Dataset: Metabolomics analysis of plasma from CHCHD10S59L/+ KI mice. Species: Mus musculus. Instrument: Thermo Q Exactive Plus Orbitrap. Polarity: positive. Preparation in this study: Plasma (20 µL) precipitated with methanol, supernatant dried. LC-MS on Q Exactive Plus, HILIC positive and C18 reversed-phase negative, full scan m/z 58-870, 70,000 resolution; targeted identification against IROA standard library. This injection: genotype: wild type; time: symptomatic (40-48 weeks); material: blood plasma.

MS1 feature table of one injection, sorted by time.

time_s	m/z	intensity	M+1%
432	128.071	1.3e6	-
432	147.085	5.8e5	-
432	104.071	3.2e5	-
432	810.043	2.5e5	-
432	828.612	5.5e5	51
432	114.092	5.4e5	-
432	761.135	4.1e5	-
432	760.019	3.0e5	-
432	825.586	3.9e5	-
432	282.280	3.2e5	-
432	160.061	3.2e5	-
432	60.081	2.9e5	-
433	58.065	6.3e5	-
433	104.108	4.9e5	-
433	177.095	3.9e5	-
433	759.013	3.2e5	-
433	192.139	2.5e5	-
433	759.119	8.7e5	55
433	786.035	3.6e5	-
433	758.044	2.9e5	-
433	185.077	1.1e6	-
434	820.552	1.7e6	69
434	808.030	4.6e5	67
434	73.029	2.7e5	-
434	823.607	2.5e5	-
434	189.518	2.5e5	-
434	61.041	6.2e5	-
434	785.531	4.7e5	-
434	172.133	4.4e5	-
434	132.066	3.2e5	-
434	155.107	2.6e5	-
434	758.010	5.7e5	-
434	160.061	2.7e5	-
434	826.599	1.4e6	50
434	856.572	8.7e5	50
434	824.582	8.1e5	-
434	822.604	5.6e5	-
434	158.118	2.8e5	-
434	866.593	2.8e5	-
435	86.061	6.3e5	-
435	842.594	9.1e5	50
435	840.577	4.7e5	-
435	742.577	4.0e5	-
435	812.582	2.4e5	-
435	830.593	6.8e5	52
435	784.527	6.0e5	-
435	836.548	4.8e5	45
435	427.818	2.9e5	-
435	810.603	2.4e5	-
436	88.076	1.0e6	-
436	814.599	7.8e5	62
436	719.580	2.6e5	-
436	754.539	6.3e5	-
436	782.512	4.4e5	40
436	72.082	4.3e5	-
436	832.572	5.6e5	59
436	426.810	3.5e5	79
437	822.566	1.6e6	45
437	838.536	1.6e6	55
437	854.532	1.5e6	56
437	718.577	4.4e5	-
437	755.542	2.6e5	-
437	400.795	7.6e5	54
437	61.041	4.9e5	-
437	768.496	3.0e5	54
437	837.523	2.5e5	-
438	72.082	4.8e5	-
438	772.525	1.7e6	39
438	74.097	4.8e5	-
438	852.514	3.1e5	-
438	797.557	1.4e6	-
438	83.061	9.8e5	-
438	836.520	5.2e5	-
438	355.203	3.1e5	-
439	858.588	5.6e5	47
439	399.787	3.4e5	75
439	720.592	7.6e5	48
439	125.000	4.0e5	-
439	784.551	2.7e5	50
439	90.092	2.4e5	-
440	812.551	1.7e6	46
440	72.082	5.0e5	7
440	122.925	2.9e5	-
440	803.565	3.8e5	-
440	786.567	9.7e5	49
440	72.082	5.2e5	-
441	720.556	6.1e5	56
441	838.564	8.4e5	48
441	802.562	7.5e5	-
441	413.803	6.4e5	55
441	392.797	1.8e6	15
441	74.097	5.3e5	-
441	138.055	4.5e5	-
441	780.520	3.3e5	49
442	392.291	3.3e5	-
442	852.544	2.9e5	-
442	393.299	1.1e6	26
442	390.781	3.0e5	-
442	802.527	6.6e5	-
442	476.349	3.1e5	45
443	98.985	4.0e5	-
443	806.555	3.7e5	41
443	776.619	3.4e5	48
443	324.229	3.1e5	-
443	706.540	1.8e6	41
443	391.789	6.2e5	-
443	125.000	3.6e5	-
443	83.061	8.7e5	-
443	803.530	3.1e5	-
444	386.779	1.6e6	43
444	72.082	4.6e5	-
444	770.536	1.6e6	48
444	61.041	4.7e5	-
444	74.097	5.2e5	-
444	125.000	4.4e5	-
445	72.082	5.3e5	-
445	114.092	5.2e5	-
445	844.609	3.4e5	-
445	98.985	2.8e5	-
446	151.116	1.8e6	10
446	832.610	2.6e5	53
446	86.909	3.1e5	-
446	188.069	4.8e5	-
447	810.531	1.2e6	43
447	74.097	7.1e5	6
447	385.771	2.6e5	-
447	756.556	1.5e6	43
447	752.489	6.9e5	51
447	758.535	5.0e5	55
447	115.087	3.0e5	-
448	832.571	8.0e5	-
448	86.909	3.9e5	-
448	812.519	1.2e6	44
448	84.912	9.6e5	-
448	70.066	3.4e5	-
448	74.061	3.8e5	-
448	342.140	9.5e5	13
448	115.087	3.4e5	-
449	112.076	4.8e5	-
449	746.535	4.7e5	46
449	840.577	7.6e5	-
449	856.545	5.3e5	-
449	821.603	3.7e5	-
449	400.795	3.2e5	53
450	418.313	3.7e5	-
450	535.329	2.9e5	41
450	820.540	2.4e5	-
450	777.586	6.6e5	-
450	86.061	5.3e5	-
450	841.580	3.6e5	-
450	857.548	2.8e5	-
451	246.171	1.7e6	14
451	766.504	3.0e5	47
452	164.128	3.8e5	-
452	748.515	4.2e5	51
452	740.489	3.0e5	45
453	321.218	6.2e5	19
453	826.529	6.8e5	49
453	807.559	3.2e5	-
453	688.457	2.8e5	40
453	273.218	9.7e5	20
453	804.578	5.7e5	42
454	842.524	4.2e5	-
455	162.050	2.5e5	-
455	804.541	1.5e6	46
455	650.478	6.2e5	38
455	852.544	3.6e5	-
455	726.473	2.3e5	-
455	833.575	3.8e5	-
455	750.604	3.7e5	53
456	404.298	5.8e5	49
457	806.555	7.9e5	-
457	674.478	3.1e5	38
457	802.526	1.3e6	47
457	386.779	5.7e5	46
457	496.318	4.8e5	33
457	518.300	3.5e5	31
457	856.574	5.5e5	62
459	720.484	6.6e5	48
459	112.076	5.4e5	-
459	319.151	3.5e5	-
459	154.098	3.1e5	14
460	86.097	1.0e6	7
460	712.457	6.9e5	37
460	114.092	4.6e5	11
460	730.503	2.3e5	46
460	746.499	1.1e6	42
460	567.239	7.8e5	28
460	706.467	5.2e5	59
460	854.558	3.1e5	48
461	706.503	2.4e5	50
462	380.257	3.6e5	18
463	714.473	1.1e6	44
463	732.484	1.1e6	43
463	622.446	8.6e5	39
464	692.452	8.3e5	43
464	325.249	2.3e5	-
464	835.592	3.1e5	31
464	756.484	2.9e5	-
465	131.082	1.3e6	-
465	704.452	3.1e5	49
465	716.488	8.5e5	41
465	484.316	7.2e5	31
465	834.588	6.3e5	-
465	500.290	3.5e5	34
465	726.472	3.3e5	50
465	462.334	1.0e6	29
466	84.082	2.7e5	-
466	730.467	4.1e5	42
466	734.498	3.0e5	39
466	344.092	2.4e5	-
467	708.483	1.5e6	41
468	844.538	2.7e5	-
469	704.488	1.2e6	39
469	728.488	5.5e5	44
469	374.281	4.7e5	23
469	758.572	8.0e5	46
469	786.604	7.8e5	43
469	702.473	4.9e5	45
469	374.208	4.6e5	29
469	730.504	3.7e5	40
469	784.588	3.2e5	-
469	782.572	2.8e5	44
469	677.452	2.4e5	-
470	758.572	6.3e5	-
470	112.076	5.5e5	-
470	786.604	5.2e5	55
471	718.468	1.7e6	42
471	567.238	2.7e5	-
471	679.440	3.2e5	-
471	150.078	2.8e5	-
472	240.102	4.3e5	15
472	678.436	7.6e5	-
472	283.124	2.4e5	-
473	692.488	3.8e5	36
473	686.441	1.7e6	41
473	744.483	5.6e5	42
474	112.076	5.7e5	-
474	114.092	4.7e5	-
475	806.557	1.4e6	47
477	688.457	1.7e6	36
477	706.466	4.3e5	43
478	700.456	1.6e6	-
478	716.428	9.1e5	33
479	104.071	2.9e5	-
479	701.459	6.2e5	-
479	702.435	3.6e5	-
480	846.553	3.3e5	-
480	790.562	2.6e5	-
480	698.439	3.5e5	47
481	194.139	1.3e6	11
481	112.076	5.7e5	-
481	59.061	2.3e5	-
481	702.471	7.3e5	42
481	673.429	2.6e5	-
481	706.503	2.3e5	49
482	720.483	2.5e5	-
482	714.412	2.4e5	-
482	88.076	1.5e6	-
482	86.061	1.1e6	-
483	128.071	1.7e6	-
483	58.066	8.1e5	-
483	313.213	3.9e5	-
483	59.074	2.3e5	-
483	104.135	1.2e6	7
483	690.436	2.9e5	51
483	104.079	1.4e6	-
484	58.066	1.4e6	-
484	61.041	5.5e5	-
484	104.096	1.7e6	-
484	59.074	3.7e5	-
484	203.082	6.2e5	-
484	788.546	4.2e5	-
484	704.486	2.9e5	-
484	102.056	2.5e5	-
485	74.061	4.6e5	-
485	744.446	4.4e5	-
485	58.066	1.6e6	-
485	106.112	1.5e6	-
485	665.422	3.3e5	-
486	106.087	1.8e6	-
486	735.502	3.8e5	32
486	236.939	2.7e5	-
486	716.452	1.4e6	48
486	124.087	3.3e5	-
486	88.076	1.6e6	-
487	58.066	1.4e6	-
487	734.499	1.1e6	-
487	678.435	3.3e5	45
487	664.421	7.5e5	-
488	271.202	3.3e5	-
488	83.061	1.2e6	-
489	126.092	4.4e5	-
489	696.473	3.5e5	-
489	772.479	2.5e5	-
489	307.202	7.5e5	-
489	687.444	4.2e5	-
489	143.118	4.0e5	-
489	666.434	2.7e5	59
490	718.468	1.1e6	46
490	686.441	9.5e5	-
490	684.424	3.8e5	42
490	61.041	4.3e5	-
491	702.411	2.9e5	58
491	688.397	1.6e6	35
491	83.061	1.0e6	-
491	758.463	3.2e5	46
491	700.397	2.9e5	33
492	732.483	3.4e5	-
492	154.098	2.8e5	-
492	86.061	5.8e5	-
493	692.452	1.2e6	39
493	262.129	2.9e5	-
493	104.071	4.0e5	-
493	287.197	2.9e5	-
495	678.473	5.9e5	40
495	702.436	4.3e5	38
495	280.140	3.0e5	-
496	100.076	4.6e5	-
497	680.452	1.4e6	39
497	594.414	4.8e5	33
497	720.483	3.3e5	52
497	746.463	8.7e5	40
497	676.457	6.3e5	41
497	112.076	5.2e5	9
497	114.092	4.8e5	-
497	224.113	2.8e5	-
497	448.318	8.5e5	33
497	677.424	2.3e5	-
498	146.118	2.6e5	-
498	676.420	5.6e5	-
499	636.389	1.7e6	34
500	650.405	5.4e5	40
500	660.425	1.1e6	38
500	744.447	4.3e5	-
500	700.421	2.6e5	44
501	704.392	3.8e5	40
501	688.420	1.2e6	-
501	187.108	6.1e5	11
501	141.959	4.9e5	-
501	61.041	4.3e5	-
502	662.429	1.4e6	44
502	648.425	9.3e5	30
502	689.423	4.5e5	-
502	125.000	2.6e5	-
503	184.074	9.0e5	6
503	678.436	7.0e5	44
503	686.441	5.2e5	48
503	61.041	4.6e5	-
503	658.408	1.2e6	38
503	674.381	6.8e5	46
503	760.478	3.8e5	42
503	678.472	4.2e5	42
504	313.188	2.5e5	20
504	705.455	7.6e5	-
504	799.672	6.1e5	56
504	114.092	4.9e5	-
505	809.656	4.7e5	45
505	158.093	2.7e5	-
505	664.458	2.4e5	51
505	650.441	1.8e6	35
505	730.431	3.1e5	-
506	674.441	1.2e6	44
508	674.405	9.4e5	40
509	83.061	1.0e6	-
509	86.061	5.7e5	-
509	718.431	1.7e6	41
509	783.640	1.6e6	50
509	702.436	8.0e5	44
509	692.452	7.9e5	37
509	827.667	3.6e5	45
509	716.452	3.6e5	-
510	566.383	9.0e5	38
510	101.060	2.6e5	-
510	161.131	2.9e5	-
510	86.061	6.0e5	-
510	682.408	3.9e5	-
510	698.380	2.3e5	-
511	102.056	1.4e6	5
511	58.066	2.9e5	-
511	61.041	4.7e5	-
512	672.425	5.1e5	45
512	580.399	3.5e5	25
512	806.557	2.6e5	-
513	757.625	5.4e5	45
514	623.416	1.7e6	-
514	704.415	1.4e6	38
514	112.076	6.0e5	-
515	624.421	5.9e5	22
515	645.400	2.5e5	-
515	714.376	2.4e5	-
515	144.102	4.2e5	-
515	705.593	2.8e5	51
516	648.389	1.4e6	35
516	732.447	7.8e5	45
516	808.573	5.2e5	52
516	698.403	3.1e5	-
517	638.405	8.5e5	-
517	639.411	7.4e5	33
520	589.434	1.6e6	41
